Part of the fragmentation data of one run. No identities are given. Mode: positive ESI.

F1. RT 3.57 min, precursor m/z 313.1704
MAJOR (30-100%): 120.080, 213.122, 191.116, 310.170
MODERATE (10-30%): 219.114, 126.052, 167.121, 266.150, 195.111, 199.180

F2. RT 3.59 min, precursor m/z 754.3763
MAJOR (30-100%): 536.269, 342.166, 439.214
MODERATE (10-30%): 537.277, 245.117, 195.113, 440.224
MINOR (0-10%): 126.054, 191.119, 413.221

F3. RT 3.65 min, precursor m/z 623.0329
MAJOR (30-100%): 540.006, 623.034, 407.227, 477.987, 558.017
MODERATE (10-30%): 213.124, 393.972, 310.177, 475.992, 455.987

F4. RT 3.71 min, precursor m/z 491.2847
MAJOR (30-100%): 136.075, 185.163, 213.159, 116.068, 279.129
MODERATE (10-30%): 333.217, 126.018, 331.208, 186.168, 137.077

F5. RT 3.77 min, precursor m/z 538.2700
MAJOR (30-100%): 148.002, 520.256, 484.243
MODERATE (10-30%): 538.272, 521.261, 502.251, 503.249, 522.252, 485.236
MINOR (0-10%): 482.236

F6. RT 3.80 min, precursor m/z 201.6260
MAJOR (30-100%): 175.119, 116.069
MODERATE (10-30%): 130.098, 158.094, 181.097, 154.062, 115.083, 137.029
MINOR (0-10%): 185.104, 119.050

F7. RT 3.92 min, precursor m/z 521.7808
MAJOR (30-100%): 260.125, 520.258, 518.234, 228.100, 171.074, 484.244
MODERATE (10-30%): 161.093, 500.228, 335.230, 185.087

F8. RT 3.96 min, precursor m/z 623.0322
MAJOR (30-100%): 540.005, 623.032, 558.015, 477.989
MODERATE (10-30%): 393.968, 475.993, 455.988, 415.970, 413.978, 541.006

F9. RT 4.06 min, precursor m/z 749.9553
MAJOR (30-100%): 464.281, 465.284
MODERATE (10-30%): 482.292
MINOR (0-10%): 466.282, 483.295, 339.266, 500.302

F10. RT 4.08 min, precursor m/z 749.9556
MAJOR (30-100%): 464.281, 465.285
MODERATE (10-30%): 482.292
MINOR (0-10%): 466.284, 483.296, 339.267, 500.305

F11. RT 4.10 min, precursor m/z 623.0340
MAJOR (30-100%): 540.006, 623.031, 477.989, 558.014
MODERATE (10-30%): 475.994, 455.985, 393.969, 413.978, 415.975, 331.953

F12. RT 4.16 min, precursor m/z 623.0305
MAJOR (30-100%): 540.006, 623.032, 477.988, 558.017
MODERATE (10-30%): 475.992, 393.967, 455.985, 415.974, 541.008, 413.976

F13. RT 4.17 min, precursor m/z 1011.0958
MAJOR (30-100%): 464.282, 522.285, 482.293, 465.286
MODERATE (10-30%): 523.290, 500.303, 483.295
MINOR (0-10%): 516.298, 466.282, 999.600

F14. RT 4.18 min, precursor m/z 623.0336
MAJOR (30-100%): 540.006, 623.033, 477.988, 558.016
MODERATE (10-30%): 393.971, 475.995, 455.988, 413.978, 415.973, 331.954

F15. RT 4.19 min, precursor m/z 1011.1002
MAJOR (30-100%): 464.282, 522.287, 482.294
MODERATE (10-30%): 465.286, 523.288, 500.303, 483.298
MINOR (0-10%): 466.280, 504.275, 999.611

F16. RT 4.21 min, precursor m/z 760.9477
MAJOR (30-100%): 464.283, 522.285
MODERATE (10-30%): 465.288, 504.274, 486.263, 523.286, 482.292, 466.285
MINOR (0-10%): 505.277, 487.264

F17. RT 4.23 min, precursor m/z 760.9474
MAJOR (30-100%): 464.282, 522.286
MODERATE (10-30%): 465.284, 504.273, 486.266, 523.289, 466.285
MINOR (0-10%): 482.292, 505.280, 487.267

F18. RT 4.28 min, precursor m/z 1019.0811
MAJOR (30-100%): 464.283, 482.294, 522.283, 465.288
MODERATE (10-30%): 500.303, 483.278, 466.288
MINOR (0-10%): 523.292, 522.234, 464.192

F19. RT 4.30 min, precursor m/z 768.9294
MAJOR (30-100%): 464.283, 465.281
MODERATE (10-30%): 466.284, 482.295
MINOR (0-10%): 522.296, 339.272, 502.230, 523.296, 354.176, 503.214

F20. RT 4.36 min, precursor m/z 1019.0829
MAJOR (30-100%): 464.282, 522.283, 482.294
MODERATE (10-30%): 465.284, 483.293, 466.284, 523.290
MINOR (0-10%): 500.301, 504.279, 522.221

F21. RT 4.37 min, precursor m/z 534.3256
MAJOR (30-100%): 262.252, 280.262
MODERATE (10-30%): 250.251, 304.263, 263.257, 322.270, 292.259, 281.265, 141.018
MINOR (0-10%): 245.223

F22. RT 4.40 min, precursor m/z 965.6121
MAJOR (30-100%): 464.281, 465.287
MODERATE (10-30%): 430.293
MINOR (0-10%): 466.284, 482.291, 339.263, 448.305, 431.294, 483.297, 412.280

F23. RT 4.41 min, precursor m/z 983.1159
MAJOR (30-100%): 464.281, 482.294
MODERATE (10-30%): 465.286, 500.301, 466.284, 483.294
MINOR (0-10%): 448.306, 479.260, 430.294, 478.240

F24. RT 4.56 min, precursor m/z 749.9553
MAJOR (30-100%): 464.281
MODERATE (10-30%): 465.285, 482.292
MINOR (0-10%): 466.282, 483.296, 339.266

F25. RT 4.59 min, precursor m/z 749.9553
MAJOR (30-100%): 464.281, 465.285
MODERATE (10-30%): 482.292
MINOR (0-10%): 466.282, 483.297, 339.266

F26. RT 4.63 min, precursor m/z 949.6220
MAJOR (30-100%): 464.278
MODERATE (10-30%): 465.287, 466.286
MINOR (0-10%): 482.300, 482.279, 201.164, 372.288, 302.148, 339.262, 483.287

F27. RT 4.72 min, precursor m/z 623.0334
MAJOR (30-100%): 540.006, 623.032, 477.989, 558.017
MODERATE (10-30%): 475.992, 393.970, 455.986, 413.977, 415.970, 331.954

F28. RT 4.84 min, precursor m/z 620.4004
MAJOR (30-100%): 540.006, 477.988, 558.018
MODERATE (10-30%): 444.367, 393.970, 475.995, 455.988, 415.971, 413.977, 541.013

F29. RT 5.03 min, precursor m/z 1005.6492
MAJOR (30-100%): 502.297, 520.309, 503.301, 521.319, 522.315
MODERATE (10-30%): 383.329, 538.323, 321.259, 635.370, 504.305

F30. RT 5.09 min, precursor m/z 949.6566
MAJOR (30-100%): 522.324
MODERATE (10-30%): 523.327, 520.309, 502.299
MINOR (0-10%): 464.281, 524.328, 503.302, 540.332, 521.312, 504.308

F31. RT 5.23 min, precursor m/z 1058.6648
MAJOR (30-100%): 506.328, 507.332
MODERATE (10-30%): 524.338
MINOR (0-10%): 508.328, 525.343, 504.313

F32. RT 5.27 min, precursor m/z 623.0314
MAJOR (30-100%): 540.006, 623.032, 477.989, 558.016
MODERATE (10-30%): 475.995, 393.969, 455.986, 413.976, 415.973, 541.007

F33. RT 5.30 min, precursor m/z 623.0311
MAJOR (30-100%): 540.006, 623.032, 477.989, 558.017
MODERATE (10-30%): 475.994, 393.968, 455.985, 413.974, 331.953, 415.971

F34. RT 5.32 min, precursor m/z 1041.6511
MAJOR (30-100%): 506.329, 507.334
MODERATE (10-30%): 464.281, 508.331
MINOR (0-10%): 524.340, 528.315, 546.320, 564.338, 465.281, 381.310

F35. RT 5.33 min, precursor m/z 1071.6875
MAJOR (30-100%): 506.328, 524.338, 507.330
MODERATE (10-30%): 525.343, 542.354
MINOR (0-10%): 508.331, 564.337, 543.359, 526.345, 565.335

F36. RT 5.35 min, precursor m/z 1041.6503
MAJOR (30-100%): 506.327, 507.333
MODERATE (10-30%): 464.282
MINOR (0-10%): 508.330, 524.339, 465.284, 564.331, 528.311, 482.290, 466.280

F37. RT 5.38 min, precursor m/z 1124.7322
MAJOR (30-100%): 506.329, 507.332
MODERATE (10-30%): 524.338
MINOR (0-10%): 508.334, 564.331, 353.319, 586.315, 371.331, 525.343, 546.324

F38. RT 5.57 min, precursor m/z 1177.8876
MAJOR (30-100%): 357.277
MODERATE (10-30%): 358.280, 375.287
MINOR (0-10%): 376.293, 339.268, 359.284

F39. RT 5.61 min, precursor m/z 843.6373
MAJOR (30-100%): 415.319
MODERATE (10-30%): 397.307, 416.323, 157.086, 357.275
MINOR (0-10%): 398.312, 323.274, 201.165, 215.184, 341.283

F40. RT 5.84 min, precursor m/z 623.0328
MAJOR (30-100%): 623.031, 540.007, 477.989, 558.018
MODERATE (10-30%): 393.972, 475.993, 455.990, 413.978, 331.951, 415.974

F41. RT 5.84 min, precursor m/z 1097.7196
MAJOR (30-100%): 367.334, 385.345, 368.337
MODERATE (10-30%): 386.349, 465.302, 543.372, 561.376
MINOR (0-10%): 141.017, 464.283, 383.329

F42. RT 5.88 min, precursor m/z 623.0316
MAJOR (30-100%): 540.007, 623.032, 477.989, 558.016
MODERATE (10-30%): 475.993, 393.970, 455.988, 541.014, 415.973, 413.976

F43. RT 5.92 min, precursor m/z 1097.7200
MAJOR (30-100%): 367.333, 385.345, 465.301
MODERATE (10-30%): 368.337, 386.347, 383.328, 466.304, 543.366
MINOR (0-10%): 464.283, 561.376

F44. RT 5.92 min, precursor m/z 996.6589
MAJOR (30-100%): 465.302, 496.338
MODERATE (10-30%): 367.336, 184.072, 497.338, 464.281, 385.344
MINOR (0-10%): 104.104, 466.305, 215.181

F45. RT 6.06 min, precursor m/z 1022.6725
MAJOR (30-100%): 522.353
MODERATE (10-30%): 523.357, 184.073, 465.300, 505.298
MINOR (0-10%): 407.327, 466.307, 425.337, 104.106, 524.305

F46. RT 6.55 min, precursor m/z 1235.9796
MAJOR (30-100%): 427.316
MODERATE (10-30%): 428.319, 445.325
MINOR (0-10%): 446.331, 429.325

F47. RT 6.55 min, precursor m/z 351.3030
MAJOR (30-100%): 184.074, 264.267, 351.306, 189.163
MODERATE (10-30%): 105.068, 125.000, 133.096, 187.152, 215.183, 95.083

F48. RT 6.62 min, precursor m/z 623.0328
MAJOR (30-100%): 540.002, 623.032, 558.015, 477.990
MODERATE (10-30%): 393.971, 475.989, 455.986, 413.977, 415.972, 351.956

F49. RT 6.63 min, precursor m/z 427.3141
MAJOR (30-100%): 427.319, 159.115
MODERATE (10-30%): 369.284, 105.070, 239.187, 145.082, 199.150, 123.111, 167.054, 203.182

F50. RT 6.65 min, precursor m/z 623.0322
MAJOR (30-100%): 540.006, 623.030, 477.991
MODERATE (10-30%): 558.017, 475.992, 455.985, 393.970, 415.969, 413.976, 541.003

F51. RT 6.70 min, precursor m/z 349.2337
MAJOR (30-100%): 184.073, 264.269
MODERATE (10-30%): 124.998, 107.079, 119.087
MINOR (0-10%): 181.004, 308.200, 187.137, 133.102, 165.012

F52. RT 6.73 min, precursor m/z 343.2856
MAJOR (30-100%): 184.073, 264.266
MODERATE (10-30%): 327.075
MINOR (0-10%): 328.069, 265.276, 145.103, 109.106, 264.209, 137.096, 217.158

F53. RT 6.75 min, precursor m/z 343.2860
MAJOR (30-100%): 184.073, 264.266
MODERATE (10-30%): 327.091, 265.270, 327.059
MINOR (0-10%): 125.002, 341.253, 157.101, 257.258, 107.088

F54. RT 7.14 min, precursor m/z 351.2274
MAJOR (30-100%): 184.073, 264.268
MODERATE (10-30%): 265.272
MINOR (0-10%): 124.999, 264.220, 256.267, 98.983, 185.072, 95.086

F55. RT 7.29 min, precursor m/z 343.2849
MAJOR (30-100%): 184.073, 264.267
MODERATE (10-30%): 327.079, 265.273, 185.073
MINOR (0-10%): 125.001, 285.213, 304.224, 173.098, 215.176

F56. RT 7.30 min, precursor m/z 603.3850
MAJOR (30-100%): 427.348, 199.022, 603.378, 445.363
MODERATE (10-30%): 428.360, 181.010, 446.366, 217.031, 425.340, 468.376

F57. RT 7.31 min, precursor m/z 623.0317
MAJOR (30-100%): 623.032, 540.005, 477.987, 558.019
MODERATE (10-30%): 393.967, 455.986, 475.992, 415.971, 541.004, 413.977

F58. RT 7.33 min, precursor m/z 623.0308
MAJOR (30-100%): 540.005, 623.029, 477.990, 558.018, 393.968
MODERATE (10-30%): 475.994, 455.986, 413.975, 331.953, 415.970

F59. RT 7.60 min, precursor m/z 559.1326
MAJOR (30-100%): 559.130
MINOR (0-10%): 301.057, 223.063, 357.067, 225.050, 300.058, 227.042, 287.012, 299.063, 305.024

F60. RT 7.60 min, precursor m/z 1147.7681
MAJOR (30-100%): 585.374, 586.377
MODERATE (10-30%): 199.019, 217.029, 587.385
MINOR (0-10%): 626.411, 603.390, 370.352, 369.351, 200.025

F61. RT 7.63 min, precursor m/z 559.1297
MAJOR (30-100%): 559.129
MINOR (0-10%): 225.046, 301.056, 223.065, 227.038, 287.008, 357.070, 299.061, 226.041, 224.063

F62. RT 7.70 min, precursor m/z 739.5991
MAJOR (30-100%): 184.073, 381.292
MODERATE (10-30%): 556.504, 382.297, 601.519, 680.494, 185.075, 105.069
MINOR (0-10%): 146.983, 607.354

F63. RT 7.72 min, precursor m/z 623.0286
MAJOR (30-100%): 623.037, 540.006, 477.995, 393.969
MODERATE (10-30%): 558.010, 455.984, 475.995, 413.973, 541.008, 331.949

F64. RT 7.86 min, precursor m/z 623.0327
MAJOR (30-100%): 540.002, 623.035, 477.991, 558.016
MODERATE (10-30%): 475.993, 393.970, 415.971, 455.983, 413.978, 331.942

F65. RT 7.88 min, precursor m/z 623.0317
MAJOR (30-100%): 540.005, 623.031, 477.983
MODERATE (10-30%): 558.019, 475.995, 413.978, 393.972, 415.968, 455.985, 541.000

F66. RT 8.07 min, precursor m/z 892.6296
MAJOR (30-100%): 589.547, 590.560
MODERATE (10-30%): 188.094, 591.555, 206.102, 645.496
MINOR (0-10%): 184.070, 169.188, 828.553, 152.068

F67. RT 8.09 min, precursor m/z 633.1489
MAJOR (30-100%): 633.150
MINOR (0-10%): 357.068, 225.046, 356.071, 299.061, 227.039, 301.062, 300.063, 358.066, 287.013

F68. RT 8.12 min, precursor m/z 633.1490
MAJOR (30-100%): 633.148
MINOR (0-10%): 357.063, 223.063, 225.042, 287.005, 301.060, 300.062, 355.070, 285.010, 299.062

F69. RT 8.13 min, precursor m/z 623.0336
MAJOR (30-100%): 540.004, 623.030, 477.990, 558.017, 475.994
MODERATE (10-30%): 455.989, 415.962, 331.949, 393.964, 413.970

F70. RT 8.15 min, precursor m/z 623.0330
MAJOR (30-100%): 540.005, 623.031, 477.984
MODERATE (10-30%): 558.012, 475.991, 455.989, 393.965, 413.980, 331.957, 415.973

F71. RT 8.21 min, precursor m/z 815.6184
MAJOR (30-100%): 184.072
MODERATE (10-30%): 425.334, 413.264
MINOR (0-10%): 185.076, 426.338, 414.270, 146.979, 186.078

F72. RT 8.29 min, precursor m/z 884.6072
MAJOR (30-100%): 884.610
MINOR (0-10%): 828.558, 146.985, 722.555, 495.308, 184.075, 769.483, 283.017, 306.997, 393.294

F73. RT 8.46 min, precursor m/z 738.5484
MAJOR (30-100%): 184.073, 738.552
MODERATE (10-30%): 185.075, 361.270
MINOR (0-10%): 736.513, 362.261, 556.517, 123.111, 186.083, 601.526

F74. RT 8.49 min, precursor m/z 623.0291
MAJOR (30-100%): 623.033, 540.008, 477.988
MODERATE (10-30%): 393.977, 558.024, 455.994, 475.993, 413.974, 541.008, 415.973

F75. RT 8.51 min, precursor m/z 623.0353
MAJOR (30-100%): 540.009, 623.036, 475.994, 558.011, 477.985
MODERATE (10-30%): 455.987, 393.972, 331.957, 413.972, 541.004

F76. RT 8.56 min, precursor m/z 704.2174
MAJOR (30-100%): 184.072
MODERATE (10-30%): 355.071
MINOR (0-10%): 561.523, 359.028, 264.270, 299.059, 223.067, 185.075, 356.071, 562.528

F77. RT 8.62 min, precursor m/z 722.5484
MAJOR (30-100%): 722.552
MODERATE (10-30%): 184.072
MINOR (0-10%): 164.006, 561.524, 681.487, 120.968, 337.272, 361.269, 542.481, 666.475

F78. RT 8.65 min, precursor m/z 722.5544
MAJOR (30-100%): 722.554, 184.072
MODERATE (10-30%): 561.522, 164.008, 681.479, 337.278
MINOR (0-10%): 279.262, 583.507, 364.263, 185.076

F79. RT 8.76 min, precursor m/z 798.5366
MAJOR (30-100%): 184.073, 164.009
MODERATE (10-30%): 755.498, 798.535, 756.504, 657.517, 146.980, 307.299, 796.503, 120.964

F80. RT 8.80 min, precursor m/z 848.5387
MAJOR (30-100%): 780.552, 146.980, 597.484, 721.473, 781.547
MODERATE (10-30%): 598.479, 722.474, 780.454, 575.496, 184.071

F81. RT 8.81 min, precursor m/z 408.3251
MAJOR (30-100%): 408.326
MODERATE (10-30%): 184.071
MINOR (0-10%): 380.329, 183.063, 156.083, 198.086, 264.266, 196.072, 406.169, 106.069

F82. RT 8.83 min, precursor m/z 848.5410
MAJOR (30-100%): 780.551, 146.980, 597.480, 781.549, 721.481
MODERATE (10-30%): 722.478, 575.503, 598.494, 782.549, 780.429

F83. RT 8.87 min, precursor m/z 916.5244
MAJOR (30-100%): 780.546, 781.554, 146.982, 721.482, 597.485, 326.063
MODERATE (10-30%): 913.640, 264.267, 912.633, 722.483

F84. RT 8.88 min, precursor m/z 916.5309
MAJOR (30-100%): 780.553, 781.558, 721.482, 597.481, 146.981
MODERATE (10-30%): 326.066, 913.633, 575.484, 598.489, 722.478

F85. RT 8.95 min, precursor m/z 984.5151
MAJOR (30-100%): 780.548, 781.558, 146.982
MODERATE (10-30%): 597.494, 721.479, 722.488, 782.558
MINOR (0-10%): 598.509, 781.392, 848.537

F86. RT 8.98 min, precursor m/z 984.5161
MAJOR (30-100%): 780.544, 781.551, 721.485, 597.481
MODERATE (10-30%): 146.978, 782.554, 598.496, 575.499, 782.486, 722.474

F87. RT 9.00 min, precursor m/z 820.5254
MAJOR (30-100%): 184.072, 820.520
MODERATE (10-30%): 753.572, 167.975, 570.524, 185.984, 694.510, 695.474
MINOR (0-10%): 571.456, 146.984

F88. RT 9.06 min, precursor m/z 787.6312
MAJOR (30-100%): 405.310, 184.073
MODERATE (10-30%): 423.320, 406.313, 424.326
MINOR (0-10%): 185.073, 446.331, 407.317, 186.078, 406.240

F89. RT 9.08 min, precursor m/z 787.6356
MAJOR (30-100%): 184.072, 405.310
MODERATE (10-30%): 423.323
MINOR (0-10%): 406.310, 185.074, 146.981, 424.326, 186.073, 784.542, 785.579

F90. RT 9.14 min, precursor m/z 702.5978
MAJOR (30-100%): 702.596
MODERATE (10-30%): 184.074
MINOR (0-10%): 700.586, 226.956, 184.049, 121.099, 700.492, 561.514, 700.454, 699.556

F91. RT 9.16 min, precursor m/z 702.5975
MAJOR (30-100%): 702.598, 184.072
MODERATE (10-30%): 561.519, 700.580
MINOR (0-10%): 184.028, 562.540, 338.272, 319.214, 561.476, 306.276

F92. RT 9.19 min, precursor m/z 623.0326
MAJOR (30-100%): 540.008, 623.031, 477.975, 558.017, 395.964
MODERATE (10-30%): 371.974, 393.970, 455.972, 476.006, 353.955

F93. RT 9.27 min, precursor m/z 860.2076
MAJOR (30-100%): 857.207, 858.208, 856.207
MODERATE (10-30%): 860.205
MINOR (0-10%): 857.014

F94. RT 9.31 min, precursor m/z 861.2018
MAJOR (30-100%): 858.208, 857.206, 859.208
MODERATE (10-30%): 861.206
MINOR (0-10%): 858.090, 858.034, 857.016, 796.525, 780.536, 857.893

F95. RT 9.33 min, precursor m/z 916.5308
MAJOR (30-100%): 780.547, 146.981, 721.476, 597.484
MODERATE (10-30%): 597.451, 598.465, 781.532, 264.264, 575.502, 576.575

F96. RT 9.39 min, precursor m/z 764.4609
MAJOR (30-100%): 184.072, 158.963, 560.500, 226.951
MODERATE (10-30%): 185.076, 561.505, 186.076
MINOR (0-10%): 560.269, 477.371, 762.592

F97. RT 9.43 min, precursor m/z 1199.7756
MAJOR (30-100%): 1199.775
MINOR (0-10%): 563.211, 597.469, 1197.690, 1181.188, 730.284, 780.563, 1197.758, 219.052

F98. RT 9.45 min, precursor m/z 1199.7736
MAJOR (30-100%): 1199.764
MINOR (0-10%): 1197.736, 471.251, 1197.660, 200.927, 564.240

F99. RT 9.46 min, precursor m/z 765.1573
MAJOR (30-100%): 765.149
MODERATE (10-30%): 184.073, 226.948, 299.063, 355.064
MINOR (0-10%): 158.956, 560.501, 357.065, 225.058, 300.064

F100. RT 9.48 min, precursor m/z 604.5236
MAJOR (30-100%): 604.520
MINOR (0-10%): 135.004, 356.126, 602.541, 544.268

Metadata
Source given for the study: animalia
Mass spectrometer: maXis
Preparation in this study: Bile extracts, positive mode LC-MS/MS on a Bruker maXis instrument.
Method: positive mode LC-MS/MS, maXis
Material: bile
Data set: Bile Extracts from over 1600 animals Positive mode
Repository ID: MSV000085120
